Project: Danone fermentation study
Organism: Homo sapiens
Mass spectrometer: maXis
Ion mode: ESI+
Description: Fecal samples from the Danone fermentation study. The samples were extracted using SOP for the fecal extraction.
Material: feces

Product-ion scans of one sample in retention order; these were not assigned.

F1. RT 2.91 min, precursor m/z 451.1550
idx,Peak m/z,RA
1,136.931,0.10
2,185.090,0.17
3,270.107,0.11
4,282.123,0.10
5,300.098,0.10
6,344.891,0.15
7,360.135,0.11
8,389.067,0.11
9,449.219,0.16
10,451.151,1.00

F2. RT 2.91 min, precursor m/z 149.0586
idx,Peak m/z,RA
1,105.034,0.24
2,106.908,0.01
3,135.104,0.12
4,149.058,1.00

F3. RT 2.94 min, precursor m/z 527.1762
idx,Peak m/z,RA
1,140.050,0.05
2,153.054,0.11
3,181.049,1.00
4,182.054,0.09
5,185.080,0.20
6,199.060,0.15
7,283.077,0.05
8,325.090,0.07
9,337.107,0.09
10,343.105,0.23

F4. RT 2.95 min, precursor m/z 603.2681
idx,Peak m/z,RA
1,209.049,0.03
2,227.058,0.13
3,245.069,0.37
4,263.079,0.39
5,264.086,0.04
6,415.083,0.03
7,415.164,1.00
8,416.167,0.14
9,417.168,0.03
10,433.172,0.04

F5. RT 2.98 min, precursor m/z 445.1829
idx,Peak m/z,RA
1,189.096,0.09
2,253.308,0.10
3,262.107,0.11
4,267.055,0.10
5,374.080,0.09
6,402.264,0.10
7,408.268,0.10
8,413.187,0.12
9,443.236,0.11
10,445.186,1.00

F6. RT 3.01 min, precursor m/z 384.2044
idx,Peak m/z,RA
1,89.059,0.07
2,107.049,0.03
3,133.076,0.04
4,166.092,0.05
5,167.105,0.03
6,183.096,0.03
7,188.104,0.06
8,258.141,0.03
9,381.706,0.04
10,384.206,1.00

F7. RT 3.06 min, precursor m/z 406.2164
idx,Peak m/z,RA
1,89.059,0.03
2,144.078,0.05
3,166.091,0.03
4,177.113,0.03
5,188.102,0.06
6,337.101,0.03
7,395.228,0.04
8,403.711,0.04
9,404.211,0.04
10,406.218,1.00

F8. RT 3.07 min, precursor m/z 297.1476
idx,Peak m/z,RA
1,133.064,0.21
2,211.075,0.26
3,223.077,0.14
4,237.091,0.37
5,238.095,0.14
6,250.094,0.14
7,261.124,0.38
8,279.137,1.00
9,280.141,0.34
10,297.150,0.51

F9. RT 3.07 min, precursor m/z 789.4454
idx,Peak m/z,RA
1,135.115,0.04
2,178.099,0.04
3,268.070,0.04
4,279.038,0.04
5,315.161,0.05
6,499.191,0.07
7,530.125,0.05
8,759.606,0.05
9,785.487,0.11
10,789.448,1.00

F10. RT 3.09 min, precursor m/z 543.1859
idx,Peak m/z,RA
1,159.040,0.10
2,233.076,0.12
3,294.147,0.08
4,315.163,0.11
5,337.104,0.33
6,494.101,0.10
7,507.503,0.11
8,541.192,0.10
9,541.247,0.11
10,543.188,1.00

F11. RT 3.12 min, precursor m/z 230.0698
idx,Peak m/z,RA
1,105.033,0.63
2,106.037,0.08
3,149.059,0.14
4,150.062,0.13
5,163.029,0.07
6,179.001,0.13
7,181.038,0.08
8,197.012,0.20
9,215.022,0.39
10,230.070,1.00

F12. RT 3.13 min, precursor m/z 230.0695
idx,Peak m/z,RA
1,105.033,0.56
2,106.036,0.07
3,149.059,0.15
4,150.062,0.13
5,163.027,0.07
6,179.001,0.12
7,197.011,0.21
8,215.022,0.34
9,225.064,0.08
10,230.070,1.00

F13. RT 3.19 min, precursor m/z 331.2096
idx,Peak m/z,RA
1,105.034,0.05
2,149.058,0.59
3,219.015,0.04
4,239.082,0.05
5,267.055,0.05
6,277.087,0.06
7,301.118,0.06
8,329.139,0.07
9,329.190,0.16
10,331.208,1.00

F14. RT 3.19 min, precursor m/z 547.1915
idx,Peak m/z,RA
1,233.078,0.18
2,234.081,0.03
3,335.088,0.01
4,337.104,1.00
5,337.196,0.02
6,338.107,0.21
7,339.112,0.03
8,339.140,0.02
9,341.146,0.04
10,419.121,0.01

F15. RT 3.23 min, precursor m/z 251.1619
idx,Peak m/z,RA
1,105.043,0.06
2,117.095,0.07
3,134.997,0.08
4,201.052,0.07
5,211.081,0.05
6,235.131,0.06
7,238.008,0.07
8,238.782,0.06
9,249.108,0.06
10,251.159,1.00

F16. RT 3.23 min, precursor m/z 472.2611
idx,Peak m/z,RA
1,146.077,0.15
2,149.097,0.14
3,233.077,0.36
4,243.154,0.15
5,261.113,0.25
6,344.178,0.13
7,345.169,0.16
8,469.245,0.15
9,469.783,0.19
10,472.257,1.00

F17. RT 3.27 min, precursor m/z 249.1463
idx,Peak m/z,RA
1,86.092,0.05
2,124.086,0.08
3,127.079,0.06
4,160.075,0.07
5,198.094,0.07
6,203.133,0.05
7,208.106,0.06
8,241.032,0.06
9,243.105,0.06
10,249.147,1.00

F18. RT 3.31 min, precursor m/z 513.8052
idx,Peak m/z,RA
1,144.077,0.46
2,166.090,0.35
3,177.115,0.51
4,188.099,0.40
5,210.117,0.68
6,211.169,0.74
7,494.293,0.51
8,505.290,1.00
9,505.804,0.54
10,513.803,0.44

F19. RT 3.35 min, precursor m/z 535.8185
idx,Peak m/z,RA
1,89.058,0.92
2,133.085,1.00
3,177.107,0.59
4,254.142,0.40
5,255.063,0.36
6,284.103,0.36
7,337.102,0.58
8,527.300,0.92
9,527.813,0.51
10,535.823,0.68

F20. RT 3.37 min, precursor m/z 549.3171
idx,Peak m/z,RA
1,89.059,0.18
2,133.084,0.16
3,177.111,0.08
4,188.101,0.14
5,210.116,0.13
6,232.130,0.08
7,233.078,0.24
8,337.105,1.00
9,338.107,0.20
10,339.112,0.06

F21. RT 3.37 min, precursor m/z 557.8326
idx,Peak m/z,RA
1,89.060,0.80
2,133.085,0.90
3,177.116,0.40
4,188.100,0.33
5,221.137,0.34
6,276.154,0.32
7,546.845,0.41
8,549.326,0.44
9,549.811,0.78
10,557.825,1.00

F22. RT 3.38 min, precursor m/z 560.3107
idx,Peak m/z,RA
1,89.059,0.09
2,133.085,0.11
3,177.115,0.07
4,188.103,0.05
5,549.319,0.12
6,549.816,0.06
7,557.304,0.10
8,557.829,0.09
9,558.334,0.04
10,560.311,1.00

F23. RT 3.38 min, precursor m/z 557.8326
idx,Peak m/z,RA
1,89.060,0.42
2,133.087,0.89
3,166.092,0.44
4,177.114,0.22
5,210.117,0.29
6,232.129,0.33
7,546.841,0.24
8,549.320,1.00
9,549.807,0.27
10,555.368,0.33

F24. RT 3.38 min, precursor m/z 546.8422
idx,Peak m/z,RA
1,89.061,0.13
2,133.086,0.20
3,177.110,0.05
4,221.140,0.05
5,233.076,0.14
6,337.103,1.00
7,338.108,0.18
8,339.107,0.05
9,544.299,0.09
10,544.801,0.06

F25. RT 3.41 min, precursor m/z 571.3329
idx,Peak m/z,RA
1,89.059,0.83
2,133.085,1.00
3,166.091,0.23
4,177.110,0.55
5,188.102,0.44
6,210.115,0.28
7,221.137,0.30
8,232.131,0.28
9,254.138,0.22
10,365.135,0.40

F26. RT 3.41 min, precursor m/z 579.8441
idx,Peak m/z,RA
1,89.058,0.48
2,107.071,0.28
3,133.085,0.66
4,177.116,0.31
5,232.127,0.37
6,267.139,0.26
7,337.106,0.33
8,571.332,0.90
9,571.833,0.80
10,579.847,1.00

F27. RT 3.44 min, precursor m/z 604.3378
idx,Peak m/z,RA
1,89.060,0.05
2,254.141,0.05
3,289.103,0.16
4,330.100,0.05
5,593.355,0.08
6,593.849,0.06
7,601.329,0.05
8,601.853,0.13
9,602.368,0.09
10,604.339,1.00

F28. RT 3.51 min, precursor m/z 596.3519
idx,Peak m/z,RA
1,285.160,0.22
2,343.165,0.57
3,344.172,0.98
4,345.178,0.80
5,346.183,0.15
6,470.264,0.58
7,471.267,0.14
8,593.332,1.00
9,594.337,0.46
10,596.352,0.44

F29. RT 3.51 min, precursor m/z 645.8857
idx,Peak m/z,RA
1,89.056,0.39
2,107.047,0.18
3,133.086,0.42
4,155.096,0.22
5,166.093,0.25
6,326.158,0.21
7,329.118,0.19
8,337.100,1.00
9,337.141,0.35
10,645.877,0.40

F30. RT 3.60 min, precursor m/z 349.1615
idx,Peak m/z,RA
1,205.080,0.04
2,228.098,0.06
3,228.150,0.04
4,246.175,0.05
5,263.094,0.09
6,295.194,0.04
7,304.157,0.05
8,347.107,0.06
9,347.174,0.10
10,349.160,1.00

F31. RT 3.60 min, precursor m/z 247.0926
idx,Peak m/z,RA
1,118.076,0.05
2,122.060,0.05
3,147.114,0.08
4,157.103,0.05
5,169.052,0.08
6,201.076,0.07
7,212.106,0.06
8,245.078,0.06
9,247.092,1.00

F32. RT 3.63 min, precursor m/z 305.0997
idx,Peak m/z,RA
1,137.062,0.11
2,153.001,0.12
3,167.950,0.13
4,168.082,0.11
5,215.100,0.12
6,228.069,0.13
7,247.210,0.12
8,303.118,0.17
9,303.156,0.13
10,305.101,1.00

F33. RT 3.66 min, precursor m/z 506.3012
idx,Peak m/z,RA
1,80.054,0.20
2,89.059,0.38
3,102.069,0.34
4,124.079,0.21
5,133.085,1.00
6,155.098,0.42
7,177.116,0.31
8,199.126,0.19
9,254.146,0.24
10,303.129,0.16

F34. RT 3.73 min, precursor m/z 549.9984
idx,Peak m/z,RA
1,87.044,0.05
2,102.069,0.05
3,133.086,0.07
4,155.099,0.05
5,177.112,0.06
6,190.124,0.07
7,233.079,0.16
8,337.103,1.00
9,338.105,0.19
10,547.345,0.05

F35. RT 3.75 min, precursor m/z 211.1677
idx,Peak m/z,RA
1,93.068,0.06
2,99.045,0.12
3,105.033,0.33
4,135.116,0.32
5,141.088,0.10
6,149.033,0.07
7,149.060,1.00
8,150.065,0.12
9,175.147,0.08
10,193.154,0.10

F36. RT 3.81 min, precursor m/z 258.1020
idx,Peak m/z,RA
1,105.032,0.32
2,107.039,0.14
3,163.073,0.41
4,164.076,0.43
5,171.996,0.14
6,179.005,0.15
7,183.018,0.11
8,197.013,0.24
9,240.126,0.11
10,258.102,1.00

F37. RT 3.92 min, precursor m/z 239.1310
idx,Peak m/z,RA
1,105.033,0.44
2,106.038,0.04
3,117.091,0.05
4,123.044,0.01
5,163.075,1.00
6,164.077,0.11

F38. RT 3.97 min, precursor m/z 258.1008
idx,Peak m/z,RA
1,105.033,0.21
2,117.091,0.13
3,163.075,0.36
4,164.079,0.36
5,179.001,0.26
6,197.012,0.42
7,197.082,0.32
8,206.088,0.22
9,215.022,0.70
10,258.100,1.00

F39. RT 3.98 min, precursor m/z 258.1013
idx,Peak m/z,RA
1,105.033,0.26
2,160.989,0.11
3,163.076,0.37
4,164.078,0.28
5,179.001,0.35
6,197.010,0.44
7,197.082,0.16
8,215.023,0.57
9,240.136,0.14
10,258.101,1.00

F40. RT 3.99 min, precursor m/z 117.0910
idx,Peak m/z,RA
1,105.520,1.00

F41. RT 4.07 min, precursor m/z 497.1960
idx,Peak m/z,RA
1,117.071,0.04
2,259.093,0.03
3,261.109,1.00
4,262.111,0.10
5,377.177,0.02
6,437.180,0.05
7,439.184,0.02
8,494.320,0.03
9,495.302,0.03
10,497.200,0.30

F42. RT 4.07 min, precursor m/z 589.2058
idx,Peak m/z,RA
1,261.108,0.18
2,275.083,0.32
3,276.095,0.19
4,337.104,1.00
5,338.110,0.28
6,339.248,0.09
7,343.164,0.11
8,353.230,0.20
9,354.240,0.08
10,464.221,0.16

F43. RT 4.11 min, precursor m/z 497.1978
idx,Peak m/z,RA
1,129.071,0.05
2,259.056,0.05
3,259.091,0.89
4,260.098,0.14
5,261.110,1.00
6,262.116,0.11
7,377.163,0.12
8,437.176,0.16
9,495.246,0.04
10,497.196,0.84

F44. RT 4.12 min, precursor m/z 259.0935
idx,Peak m/z,RA
1,259.093,1.00

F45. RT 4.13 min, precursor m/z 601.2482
idx,Peak m/z,RA
1,167.070,0.10
2,199.162,0.08
3,259.094,0.33
4,260.108,0.08
5,261.109,0.25
6,299.141,0.13
7,365.137,1.00
8,366.134,0.08
9,580.680,0.12
10,598.376,0.09

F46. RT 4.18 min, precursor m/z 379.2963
idx,Peak m/z,RA
1,148.086,0.16
2,151.073,0.15
3,175.074,0.11
4,344.256,0.24
5,354.938,0.12
6,361.224,0.13
7,361.282,1.00
8,362.286,0.45
9,377.189,0.28
10,379.299,0.93

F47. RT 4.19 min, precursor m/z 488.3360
idx,Peak m/z,RA
1,161.130,0.33
2,173.078,0.15
3,219.083,0.12
4,261.115,0.13
5,271.205,0.43
6,381.278,0.39
7,410.300,0.32
8,428.317,0.67
9,429.324,0.16
10,488.339,1.00

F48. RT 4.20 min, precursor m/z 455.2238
idx,Peak m/z,RA
1,137.055,0.03
2,137.137,0.06
3,155.105,0.06
4,173.058,0.04
5,221.152,0.04
6,251.173,0.04
7,411.028,0.07
8,453.221,0.05
9,453.286,0.13
10,455.228,1.00

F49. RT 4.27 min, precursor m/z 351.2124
idx,Peak m/z,RA
1,105.032,0.09
2,182.124,0.14
3,213.144,0.10
4,225.106,0.10
5,230.040,0.14
6,250.125,0.10
7,257.115,0.10
8,349.196,0.28
9,349.253,0.11
10,351.209,1.00

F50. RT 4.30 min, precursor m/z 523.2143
idx,Peak m/z,RA
1,117.069,0.20
2,167.156,0.14
3,283.126,0.20
4,404.177,0.15
5,463.193,0.10
6,467.301,0.16
7,498.499,0.19
8,521.282,0.15
9,521.332,0.22
10,523.210,1.00

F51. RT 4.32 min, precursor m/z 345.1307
idx,Peak m/z,RA
1,105.033,0.45
2,108.087,0.12
3,149.058,0.29
4,163.076,1.00
5,164.077,0.20
6,177.011,0.14
7,179.071,0.40
8,229.079,0.11
9,233.115,0.12
10,345.133,0.51

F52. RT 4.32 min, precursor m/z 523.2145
idx,Peak m/z,RA
1,117.070,0.17
2,201.127,0.13
3,251.170,0.08
4,343.160,0.13
5,403.169,0.13
6,463.195,0.08
7,464.205,0.07
8,520.294,0.08
9,521.317,0.09
10,523.218,1.00

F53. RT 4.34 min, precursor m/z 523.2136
idx,Peak m/z,RA
1,159.111,0.08
2,208.065,0.07
3,283.132,0.11
4,289.109,0.07
5,337.106,0.10
6,403.181,0.13
7,463.186,0.26
8,520.322,0.08
9,521.329,0.16
10,523.218,1.00

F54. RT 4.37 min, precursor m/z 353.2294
idx,Peak m/z,RA
1,191.021,0.08
2,211.072,0.09
3,221.096,0.07
4,239.160,0.07
5,243.136,0.08
6,270.088,0.08
7,295.042,0.10
8,295.128,0.21
9,351.214,0.36
10,353.230,1.00

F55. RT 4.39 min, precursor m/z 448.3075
idx,Peak m/z,RA
1,147.120,0.44
2,197.134,0.40
3,229.074,0.66
4,261.112,0.56
5,309.264,1.00
6,333.089,0.61
7,415.325,0.45
8,445.204,0.42
9,445.734,0.54
10,448.311,0.93

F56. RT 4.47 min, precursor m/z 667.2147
idx,Peak m/z,RA
1,303.094,0.02
2,327.206,0.02
3,337.104,0.37
4,338.114,0.08
5,353.036,0.03
6,353.100,1.00
7,353.202,0.03
8,354.108,0.19
9,355.110,0.03
10,454.000,0.02

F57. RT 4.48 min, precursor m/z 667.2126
idx,Peak m/z,RA
1,255.143,0.06
2,263.182,0.06
3,337.103,0.46
4,338.105,0.09
5,351.166,0.07
6,353.043,0.10
7,353.100,1.00
8,354.109,0.10
9,355.103,0.07
10,665.277,0.06

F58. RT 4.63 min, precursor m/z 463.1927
idx,Peak m/z,RA
1,233.076,0.03
2,309.259,0.04
3,337.249,0.03
4,347.114,0.14
5,355.254,0.04
6,373.267,0.04
7,447.311,0.04
8,461.230,0.03
9,461.285,0.03
10,463.194,1.00

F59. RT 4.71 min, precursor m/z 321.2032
idx,Peak m/z,RA
1,118.088,0.07
2,137.029,0.06
3,137.061,0.16
4,137.101,0.06
5,149.062,0.06
6,180.041,0.08
7,245.107,0.09
8,247.198,0.08
9,302.078,0.08
10,321.202,1.00

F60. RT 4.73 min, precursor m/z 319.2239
idx,Peak m/z,RA
1,97.063,0.04
2,140.041,0.04
3,150.063,0.04
4,261.112,0.04
5,274.261,0.04
6,281.954,0.05
7,288.125,0.06
8,299.239,0.04
9,302.162,0.04
10,319.227,1.00
